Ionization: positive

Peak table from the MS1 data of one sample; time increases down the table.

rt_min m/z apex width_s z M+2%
6.02 367.204 8.2e3 3 3 -
6.02 459.354 6.6e3 4 - -
6.02 621.282 4.5e4 4 1 -
6.02 522.007 4.3e4 2 - -
6.02 566.319 4.1e4 3 1 -
6.02 798.977 3.6e4 2 2 -
6.02 531.324 3.0e4 3 1 -
6.02 522.140 2.4e4 2 - -
6.02 279.951 2.3e4 2 - -
6.02 372.527 2.3e4 3 3 -
6.02 313.635 2.1e4 4 2 -
6.02 184.073 2.0e4 3 - -
6.02 588.313 2.0e4 4 1 -
6.02 281.645 1.6e4 4 - -
6.02 319.193 1.6e4 4 1 -
6.02 240.099 1.5e4 4 - -
6.02 801.976 1.4e4 3 2 -
6.02 542.743 1.4e4 3 - -
6.02 581.797 1.2e4 3 2 -
6.02 548.300 9.0e3 3 - -
6.02 833.475 8.6e3 2 2 -
6.02 626.270 8.0e3 4 - -
6.02 558.788 7.5e3 3 - -
6.02 643.271 7.4e3 3 1 -
6.02 619.258 7.4e3 4 1 -
6.02 790.990 7.1e3 2 2 -
6.02 506.734 6.9e3 3 2 -
6.02 539.552 6.9e3 2 - -
6.02 280.321 6.4e3 3 - -
6.02 287.131 6.1e3 4 - -
6.02 287.633 6.0e3 3 - -
6.02 841.464 5.8e3 2 2 -
6.03 550.301 2.5e4 4 2 -
6.03 589.787 1.2e4 3 - -
6.03 330.615 1.0e4 4 - -
6.03 497.280 7.5e3 2 2 -
6.03 105.110 6.7e3 31 - -
6.03 627.295 2.6e4 4 1 -
6.03 472.341 1.8e4 3 1 -
6.03 330.119 1.8e4 4 - -
6.03 610.311 6.1e3 4 1 -
6.04 480.343 1.9e4 4 1 -
6.04 458.261 5.9e3 3 - -
6.05 431.187 6.6e3 5 - -
6.05 814.426 8.5e3 3 1 16
6.06 237.619 5.9e3 3 - -
6.07 330.336 7.3e3 3 - -
6.07 386.324 5.8e3 2 1 -
6.08 448.340 2.8e4 3 1 5
6.08 197.172 1.4e4 237 - -
6.09 303.231 1.2e4 3 - -
6.09 184.003 1.0e4 4 - -
6.09 255.943 8.7e3 7 - -
6.10 272.933 6.2e3 4 - -
6.10 258.626 5.7e3 3 - -
6.10 466.292 9.9e3 2 - -
6.10 98.961 8.9e3 55 - -
6.11 235.169 1.9e4 3 1 -
6.11 253.649 6.7e3 3 - -
6.11 231.618 6.6e3 3 - -
6.12 468.344 2.7e4 3 1 4
6.12 376.331 1.3e4 3 - -
6.12 273.650 2.6e4 3 2 -
6.13 286.310 1.7e4 3 - -
6.13 528.307 8.4e3 2 1 -
6.14 246.626 2.6e4 3 - -
6.14 466.327 1.9e4 3 - -
6.14 449.196 1.3e4 3 1 -
6.14 340.321 4.1e4 4 1 -
6.14 530.321 2.8e4 3 1 -
6.14 246.623 2.5e4 3 2 -
6.14 476.273 2.2e4 3 1 -
6.14 492.238 1.3e4 3 - -
6.14 568.337 6.7e3 3 1 -
6.14 452.276 5.8e3 3 - -
6.15 570.353 2.9e4 3 1 -
6.15 546.354 2.1e4 3 1 -
6.15 592.332 7.2e3 2 - -
6.15 304.652 6.7e3 3 2 -
6.15 292.655 5.7e3 3 - -
6.15 494.292 2.2e4 3 1 -
6.15 506.360 1.7e4 3 - -
6.16 279.233 3.7e4 4 - -
6.16 250.627 5.8e3 9 - -
6.16 581.293 4.6e4 3 1 8
6.16 527.312 1.2e4 3 2 -
6.16 502.344 1.1e4 5 1 -
6.16 457.202 8.7e3 4 1 -
6.16 484.279 7.1e3 4 1 -
6.16 595.261 6.8e3 4 - -
6.17 459.245 4.9e4 4 1 4
6.17 497.964 3.9e4 3 - -
6.17 276.650 3.6e4 4 2 -
6.17 280.174 2.7e4 3 2 -
6.17 295.193 2.4e4 3 1 -
6.17 259.658 2.2e4 3 2 -
6.17 301.635 2.1e4 4 1 -
6.17 797.474 1.8e4 3 2 -
6.17 599.439 1.6e4 2 1 -
6.17 267.943 1.5e4 3 - -
6.17 557.797 1.5e4 3 2 -
6.17 269.647 1.4e4 4 2 -
6.17 269.163 1.3e4 3 - -
6.17 765.977 1.3e4 2 2 -
6.17 549.304 1.3e4 3 2 -
6.17 498.087 1.2e4 2 - -
6.17 805.467 1.1e4 3 2 -
6.17 526.301 1.1e4 3 2 -
6.17 515.545 9.3e3 2 - -
6.17 351.201 8.3e3 3 3 -
6.17 406.758 8.2e3 3 2 -
6.17 374.187 8.1e3 4 2 -
6.17 354.230 8.1e3 4 - -
6.17 565.782 7.6e3 3 1 -
6.17 796.966 6.7e3 3 - -
6.17 557.289 6.6e3 3 - -
6.17 499.211 6.1e3 2 - -
6.17 281.171 6.0e3 3 - -
6.17 507.322 3.8e4 3 2 -
6.17 280.170 2.7e4 4 2 -
6.17 356.528 2.3e4 3 3 -
6.17 564.313 2.2e4 4 1 26
6.17 518.732 2.0e4 3 - -
6.17 788.980 1.2e4 3 2 -
6.17 318.118 1.0e4 5 1 -
6.17 318.621 1.0e4 5 2 -
6.17 524.301 9.9e3 3 2 -
6.17 277.151 9.8e3 3 - -
6.17 754.985 9.2e3 2 2 -
6.17 297.148 6.3e3 3 - -
6.17 239.633 5.9e3 3 - -
6.18 597.281 4.8e4 4 1 -
6.18 805.460 1.2e4 3 2 -
6.18 474.356 7.0e3 3 1 -
6.18 526.798 6.3e3 3 - -
6.18 586.305 1.3e4 4 1 -
6.18 302.136 9.1e3 5 2 -
6.18 665.260 7.2e3 5 1 -
6.18 648.272 6.3e3 4 1 -
6.19 603.297 4.0e4 4 1 -
6.19 504.345 6.6e3 3 - -
6.20 414.333 1.0e4 3 1 -
6.23 91.505 6.0e3 46 - -
6.23 124.087 3.0e4 15 - -
6.23 140.999 1.1e4 16 - -
6.23 98.961 9.8e3 6 - -
6.24 139.988 4.1e4 56 - -
6.24 504.309 2.5e4 3 - -
6.24 90.507 1.3e4 54 - -
6.24 255.945 7.4e3 5 - -
6.24 250.624 5.7e3 3 - -
6.24 141.983 1.4e4 56 - -
6.24 337.274 1.1e4 4 - -
6.24 115.962 6.6e3 120 - -
6.24 144.982 6.2e3 32 - -
6.25 796.537 1.1e4 3 1 14
6.25 630.307 9.4e3 3 - -
6.25 334.633 6.3e3 2 - -
6.25 284.668 6.1e3 2 - -
6.25 270.212 2.7e4 3 1 -
6.25 303.231 2.2e4 4 1 -
6.25 390.337 7.6e3 3 - -
6.25 103.956 6.2e3 85 - -
6.26 336.309 2.9e4 2 - -
6.26 255.628 2.0e4 3 2 -
6.26 546.593 1.5e4 2 - -
6.26 331.176 8.0e3 3 - -
6.26 291.252 3.2e4 2 1 -
6.26 335.281 2.9e4 3 - -
6.26 365.135 1.0e4 3 1 -
6.26 151.096 1.0e4 2 - -
6.26 380.336 8.7e3 2 1 -
6.26 288.600 8.3e3 2 - -
6.26 555.235 8.1e3 2 - -
6.26 265.600 7.6e3 2 - -
6.26 519.809 7.4e3 3 - -
6.26 329.206 6.9e3 2 - -
6.26 143.090 5.7e3 2 - -
6.27 473.269 4.9e4 2 2 -
6.27 357.260 4.8e4 2 1 -
6.27 454.679 4.2e4 2 - -
6.27 335.278 3.4e4 3 - -
6.27 454.788 2.6e4 1 - -
6.27 490.224 1.9e4 2 1 -
6.27 603.295 1.5e4 1 - -
6.27 472.212 1.3e4 3 - -
6.27 450.358 1.1e4 3 1 -
6.27 510.213 7.9e3 2 - -
6.27 492.738 7.6e3 1 - -
6.27 375.205 7.1e3 2 - -
6.27 465.276 7.0e3 2 2 -
6.27 431.187 6.8e3 4 - -
6.27 436.496 5.8e3 2 - -
6.27 247.125 3.5e4 3 - -
6.27 945.523 2.9e4 2 1 -
6.27 282.281 1.8e4 4 - -
6.27 433.233 1.5e4 3 1 -
6.27 739.904 1.1e4 2 - -
6.27 513.767 1.1e4 2 - -
6.27 247.637 8.1e3 2 - -
6.28 309.624 3.4e4 2 2 -
6.28 540.319 1.8e4 2 2 -
6.28 282.277 1.8e4 4 - -
6.28 757.467 1.4e4 3 1 -
6.28 472.768 1.3e4 2 - -
6.28 259.147 1.1e4 3 - -
6.28 463.764 1.1e4 3 2 -
6.28 598.278 9.4e3 2 - -
6.28 390.758 9.0e3 3 2 -
6.28 494.522 8.6e3 2 - -
6.28 907.574 8.4e3 2 1 -
6.28 797.982 7.8e3 4 - -
6.28 393.241 7.4e3 2 - -
6.28 787.978 6.4e3 2 2 -
6.28 581.295 4.1e4 2 1 6
6.28 713.442 3.6e4 3 1 9
6.28 486.298 3.4e4 2 2 -
6.28 177.957 1.9e4 8 - -
6.28 971.594 1.8e4 3 1 26
6.28 482.737 1.3e4 6 2 -
6.28 534.787 1.1e4 1 - -
6.28 277.669 9.2e3 2 - -
6.28 760.924 7.5e3 2 2 -
6.28 543.280 6.3e3 2 - -
6.28 412.771 5.8e3 2 2 -
6.29 669.416 4.8e4 4 1 8
6.29 269.643 2.5e4 2 - -
6.29 989.599 2.2e4 3 - -
6.29 981.623 1.5e4 3 2 -
6.29 752.937 1.2e4 2 1 -
6.29 660.491 1.0e4 2 1 -
6.29 837.841 9.1e3 2 3 -
6.29 307.263 6.5e3 3 - -
6.29 444.367 6.3e3 4 1 -
6.29 298.148 5.7e3 2 - -
6.29 595.255 5.7e3 2 - -
6.29 990.117 1.8e4 3 1 -
6.29 159.947 1.0e4 6 - -
6.29 730.402 1.0e4 4 1 -
6.29 990.616 9.7e3 2 - -
6.29 517.816 9.1e3 4 - -
6.30 499.580 4.9e4 2 - -
6.30 503.275 3.1e4 4 - -
6.30 926.513 1.5e4 5 - -
6.30 685.393 1.1e4 3 1 -
6.30 770.957 9.3e3 3 2 -
6.31 517.313 3.4e4 4 - -
6.31 993.815 2.1e4 3 - -
6.31 581.427 2.0e4 1 - -
6.31 994.127 1.1e4 3 - -
6.31 502.342 9.9e3 7 - -
6.31 506.279 8.0e3 2 - -
6.31 681.425 7.8e3 3 3 -
6.31 997.955 6.2e3 2 - -
6.31 419.255 6.0e3 4 - -
6.31 625.389 4.5e4 3 1 7
6.31 771.965 4.3e4 3 2 -
6.31 763.614 2.1e4 3 - -
6.31 516.047 2.0e4 4 - -
6.31 997.674 1.1e4 5 - -
6.31 641.367 1.0e4 3 1 -
6.31 336.221 8.2e3 5 1 -
6.31 478.724 6.6e3 2 - -
6.31 730.899 6.3e3 5 2 -
6.32 525.300 3.5e4 5 2 -
6.32 502.214 3.5e4 3 - -
6.32 507.550 2.7e4 3 - -
6.32 518.732 2.3e4 6 - -
6.32 522.795 2.1e4 5 1 -
6.32 503.437 2.0e4 3 - -
6.32 927.519 6.7e3 5 1 -
6.32 98.984 5.8e3 3 - -
6.32 621.439 2.6e4 8 1 -
6.32 485.775 1.6e4 4 - -
6.32 296.056 6.9e3 7 - -
6.33 258.643 2.7e4 6 - -
6.33 140.544 7.8e3 6 - -
6.33 148.532 7.2e3 5 - -
6.33 314.029 7.0e3 6 - -
6.33 259.658 3.6e4 6 - -
6.33 521.638 1.2e4 5 3 -
6.33 796.971 9.9e3 5 - -
6.33 805.462 9.8e3 7 2 -
6.33 268.318 9.7e3 6 - -
6.33 291.618 8.2e3 6 - -
6.33 260.658 7.7e3 4 - -
6.34 356.528 4.9e4 6 3 -
6.34 581.363 4.7e4 2 1 5
6.34 625.453 4.1e4 1 1 -
6.34 267.943 3.6e4 6 - -
6.34 269.643 2.6e4 3 - -
6.34 297.147 1.3e4 6 2 -
6.34 895.667 8.2e3 3 1 -
6.34 784.964 7.3e3 3 2 -
6.34 523.796 6.4e3 3 - -
6.34 564.314 1.9e4 7 - -
6.34 351.201 1.3e4 5 3 -
6.34 342.336 9.8e3 6 1 -
6.34 543.272 8.5e3 3 2 -
6.34 136.931 6.1e3 8 - -
6.34 298.143 5.9e3 7 - -
6.35 535.296 2.8e4 7 1 -
6.35 332.332 2.4e4 3 1 -
6.35 289.177 2.0e4 7 2 -
6.35 272.666 1.4e4 3 - -
6.35 374.188 1.3e4 7 2 -
6.35 557.799 1.2e4 4 2 -
6.35 598.277 1.2e4 4 - -
6.35 277.665 1.2e4 4 - -
6.35 768.008 1.1e4 2 2 -
6.35 565.783 1.1e4 4 - -
6.35 534.790 1.0e4 4 1 -
6.35 365.202 8.4e3 3 3 -
6.35 559.384 7.0e3 5 - -
6.35 275.634 6.7e3 4 - -
6.35 709.495 6.4e3 2 - -
6.35 570.353 6.3e3 4 1 -
6.35 765.978 2.4e4 4 2 -
6.35 553.795 2.2e4 3 2 -
6.35 400.546 1.8e4 3 - -
6.35 240.099 1.7e4 8 - -
6.35 788.986 1.3e4 3 2 -
6.35 797.474 1.2e4 6 2 -
6.35 521.332 1.0e4 5 - -
6.35 520.833 9.3e3 3 - -
6.35 564.773 6.7e3 5 - -
6.35 541.324 6.2e3 3 2 -
6.35 566.294 6.0e3 3 2 -
6.36 281.161 3.6e4 3 - -
6.36 546.351 1.5e4 4 - -
6.36 778.989 9.7e3 2 2 -
6.36 810.484 6.2e3 3 2 -
6.36 309.623 4.4e4 4 2 -
6.36 306.130 1.9e4 5 2 -
6.36 626.394 6.8e3 2 - -
6.36 602.273 6.6e3 4 - -
6.36 709.488 6.3e3 6 - -
6.37 597.281 3.7e4 4 - -
6.37 555.292 3.1e4 5 1 22
6.37 471.330 2.2e4 4 - -
6.37 301.635 1.6e4 4 2 -
6.37 318.613 8.3e3 4 - -
6.37 318.119 7.6e3 4 - -
6.37 399.251 3.6e4 3 - -
6.37 595.278 2.2e4 5 1 -
6.37 586.305 6.7e3 4 - -
6.38 421.233 3.5e4 3 1 -
6.38 427.305 3.1e4 4 - -
6.38 472.361 2.5e4 3 - -
6.38 611.250 2.0e4 5 1 -
6.38 560.413 6.5e3 5 - -
6.38 428.335 2.5e4 3 1 -
6.38 383.279 2.1e4 4 - -
6.38 603.298 1.7e4 4 1 -
6.38 271.154 9.2e3 4 - -
6.39 279.096 1.0e4 2 - -
6.39 521.788 7.6e3 3 - -
6.39 128.950 6.2e3 6 - -
6.39 84.960 1.6e4 4 - -
6.39 142.976 1.6e4 4 - -
6.39 317.207 1.5e4 3 - -
6.39 277.216 1.3e4 2 - -
6.39 384.307 9.6e3 3 1 -
6.39 303.231 8.8e3 4 1 -
6.39 112.978 6.1e3 5 - -
6.40 214.090 3.3e4 5 1 -
6.40 124.086 2.4e4 4 1 -
6.40 507.302 2.2e4 4 - -
6.40 97.992 2.1e4 5 - -
6.40 214.917 1.6e4 4 - -
6.40 118.065 1.5e4 6 - -
6.40 90.507 1.4e4 5 - -
6.40 98.961 9.6e3 6 - -
6.40 141.000 9.1e3 6 - -
6.40 123.040 8.8e3 5 - -
6.40 110.009 8.0e3 4 - -
6.40 327.247 7.8e3 5 1 -
6.40 130.966 6.9e3 6 - -
6.40 167.013 6.1e3 4 - -
6.40 473.265 3.6e4 4 1 -
6.40 337.274 3.2e4 4 1 -
6.40 158.027 2.0e4 5 - -
6.40 547.235 1.9e4 3 - -
6.40 531.269 1.8e4 2 - -
6.40 81.522 1.7e4 5 - -
6.40 143.997 8.6e3 3 - -
6.40 91.505 6.2e3 5 - -
6.40 61.008 5.9e3 5 - -
6.42 629.311 1.8e4 3 - -
6.42 278.604 8.4e3 3 - -
6.43 301.609 7.7e3 2 - -
6.43 480.817 4.0e4 2 - -
6.43 251.642 2.5e4 2 2 -
6.43 457.203 2.2e4 2 - -
6.43 510.355 1.8e4 3 1 -
6.43 498.230 1.8e4 3 - -
6.43 518.762 8.1e3 1 - -
6.43 544.762 7.4e3 2 - -
6.44 308.294 2.1e4 4 1 -
6.44 239.633 1.8e4 4 - -
